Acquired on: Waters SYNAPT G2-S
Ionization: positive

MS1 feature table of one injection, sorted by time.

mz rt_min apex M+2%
327.2017 18.75 1.7e3 -
723.5120 18.75 1.5e3 -
307.0444 18.75 1.4e3 -
177.1124 18.75 1.3e3 -
505.1054 18.75 9.2e2 -
343.0148 18.75 9.2e2 -
298.3479 18.75 6.7e2 -
822.7577 18.75 6.1e2 -
708.1249 18.75 6.0e2 -
340.3929 18.75 6.0e2 -
811.7549 18.75 5.2e2 -
836.7549 18.75 4.4e2 -
680.4792 18.75 3.9e2 -
137.0466 18.81 1.9e3 -
184.1812 18.81 1.7e3 -
838.2310 18.81 6.2e2 -
808.7369 18.81 5.6e2 -
220.1692 18.81 5.1e2 -
483.2197 18.81 5.0e2 -
640.5381 18.81 4.7e2 -
213.2409 18.81 4.3e2 -
417.0318 18.89 7.8e2 -
289.1388 18.89 6.2e2 -
600.4780 18.89 5.6e2 -
705.1755 18.89 5.2e2 -
541.2627 18.89 5.1e2 -
204.1515 18.89 4.1e2 -
538.1625 18.95 2.8e3 -
182.1908 18.95 1.3e3 -
227.1832 18.95 1.2e3 -
817.6673 18.95 9.9e2 -
786.5940 18.95 8.9e2 -
664.4452 18.95 7.7e2 -
297.2172 18.95 7.6e2 -
608.3952 18.95 7.3e2 -
523.6002 18.95 7.0e2 -
810.7550 18.95 5.9e2 -
184.1701 18.95 5.4e2 -
584.4739 18.95 4.7e2 -
170.1658 19.03 1.6e3 -
241.2356 19.03 1.4e3 -
707.1375 19.03 1.1e3 -
371.3262 19.03 8.5e2 -
158.1544 19.03 7.8e2 -
782.1395 19.03 7.6e2 -
520.3270 19.03 7.6e2 -
271.1516 19.03 6.3e2 -
509.4553 19.03 4.4e2 -
124.0875 19.09 1.2e3 -
551.4975 19.09 9.8e2 -
212.1649 19.09 6.5e2 -
428.3693 19.09 5.7e2 -
745.5506 19.09 5.5e2 -
129.1391 19.09 4.8e2 -
760.5876 19.09 4.3e2 -
779.1488 19.17 3.0e3 -
631.1113 19.17 1.3e3 -
322.2121 19.17 1.2e3 -
153.1391 19.17 1.2e3 -
167.1550 19.17 1.1e3 -
210.1579 19.17 1.0e3 -
708.1285 19.17 1.0e3 -
815.6363 19.17 7.7e2 -
753.2355 19.17 7.7e2 -
752.6423 19.17 6.5e2 -
701.4201 19.17 6.4e2 -
590.4262 19.17 5.9e2 -
355.2200 19.17 5.8e2 -
842.6598 19.17 5.8e2 -
644.4560 19.17 5.3e2 -
224.1642 19.17 4.8e2 -
285.2897 19.17 4.7e2 -
403.3608 19.17 4.5e2 -
185.1655 19.17 4.5e2 -
208.1340 19.17 4.0e2 -
703.5091 19.17 3.9e2 -
210.1556 19.23 9.7e2 -
457.2702 19.23 6.3e2 -
526.4310 19.23 6.2e2 -
103.0760 19.23 5.4e2 -
563.5050 19.23 5.2e2 -
652.4071 19.29 8.0e2 -
503.3052 19.29 3.9e2 -
502.3737 19.29 3.7e2 -
752.2337 19.37 2.7e3 -
242.2844 19.37 1.3e3 -
368.4187 19.37 9.3e2 -
308.2320 19.37 7.6e2 -
166.1346 19.37 6.1e2 -
207.1859 19.37 5.9e2 -
543.1237 19.37 5.9e2 -
269.2665 19.37 5.7e2 -
292.1907 19.37 5.1e2 -
578.6607 19.37 4.7e2 -
570.5965 19.37 4.6e2 -
600.4670 19.43 9.0e2 -
717.3633 19.43 7.3e2 -
732.5396 19.43 6.0e2 -
459.4740 19.51 2.1e3 -
837.2431 19.51 1.3e3 -
452.6068 19.51 7.3e2 -
193.1695 19.51 7.1e2 -
803.6525 19.51 7.1e2 -
723.5215 19.51 6.9e2 -
110.0721 19.51 5.1e2 -
788.6234 19.51 5.1e2 -
417.0359 19.51 4.9e2 -
830.6624 19.51 4.9e2 -
782.1514 19.57 9.3e2 -
210.1834 19.57 7.8e2 -
439.2001 19.57 5.9e2 -
388.2538 19.57 5.7e2 -
204.1540 19.57 5.6e2 -
710.1988 19.65 1.2e3 -
701.4141 19.65 1.0e3 -
138.0920 19.65 9.8e2 -
468.5810 19.65 9.3e2 -
349.3284 19.65 7.3e2 -
763.2266 19.65 6.6e2 -
184.1695 19.65 6.3e2 -
605.3929 19.65 6.1e2 -
794.7207 19.65 6.0e2 -
213.8478 19.65 5.8e2 -
349.1895 19.65 5.6e2 -
763.2051 19.65 5.5e2 -
335.1670 19.65 5.0e2 -
844.6909 19.65 4.7e2 -
570.4548 19.65 4.2e2 -
237.1601 19.71 1.1e3 -
312.3618 19.71 1.1e3 -
347.3116 19.71 7.9e2 -
552.6335 19.71 7.5e2 -
633.1139 19.71 7.2e2 -
820.7396 19.71 6.6e2 -
298.3461 19.71 6.6e2 -
369.4248 19.71 6.0e2 -
340.3935 19.71 5.3e2 -
299.1612 19.71 4.7e2 -
240.2054 19.71 4.6e2 -
515.5370 19.77 2.6e3 -
707.1276 19.77 1.8e3 -
402.3592 19.77 1.3e3 -
250.1881 19.77 8.7e2 -
512.4144 19.77 7.7e2 -
753.2400 19.77 6.8e2 -
307.1972 19.77 5.7e2 -
441.3225 19.77 5.7e2 -
564.6046 19.77 5.4e2 -
334.6921 19.77 5.4e2 -
411.1833 19.77 5.2e2 -
813.6309 19.77 5.2e2 -
456.6012 19.77 4.6e2 -
207.1499 19.77 3.7e2 -
787.5893 19.85 9.1e2 -
375.2163 19.85 8.2e2 -
366.1588 19.85 7.0e2 -
590.4209 19.85 6.6e2 -
188.1286 19.85 6.6e2 -
764.2124 19.85 6.3e2 -
600.4761 19.85 6.2e2 -
270.3148 19.85 5.6e2 -
311.2673 19.85 5.1e2 -
253.1927 19.85 4.2e2 -
225.1968 19.91 7.1e2 -
399.3577 19.91 6.9e2 -
354.2849 19.91 6.4e2 -
454.2123 19.91 5.4e2 -
362.3688 19.99 9.1e2 -
454.6052 19.99 7.5e2 -
708.1201 19.99 7.0e2 -
696.4386 19.99 6.7e2 -
839.6295 19.99 6.5e2 -
251.0462 19.99 5.8e2 -
816.6617 19.99 3.7e2 -
483.2183 20.05 7.3e2 -
614.1693 20.05 7.2e2 -
614.4836 20.05 6.7e2 -
479.6256 20.05 6.2e2 -
401.2656 20.05 5.8e2 -
351.0991 20.05 5.8e2 -
649.4251 20.05 5.4e2 -
144.9283 20.05 4.2e2 -
470.5785 20.13 7.6e2 -
549.4844 20.13 6.4e2 -
792.6652 20.13 6.0e2 -
308.2340 20.13 5.7e2 -
611.3563 20.13 5.7e2 -
685.4448 20.13 5.5e2 -
423.2192 20.13 5.0e2 -
796.7367 20.13 4.8e2 -
672.5246 20.13 4.2e2 -
410.1856 20.13 4.1e2 -
309.2201 20.19 1.1e3 -
723.5029 20.19 9.6e2 -
277.1917 20.19 8.9e2 -
389.3957 20.19 6.7e2 -
246.1814 20.19 6.5e2 -
687.4415 20.19 6.4e2 -
304.7436 20.19 5.8e2 -
347.7355 20.19 5.0e2 -
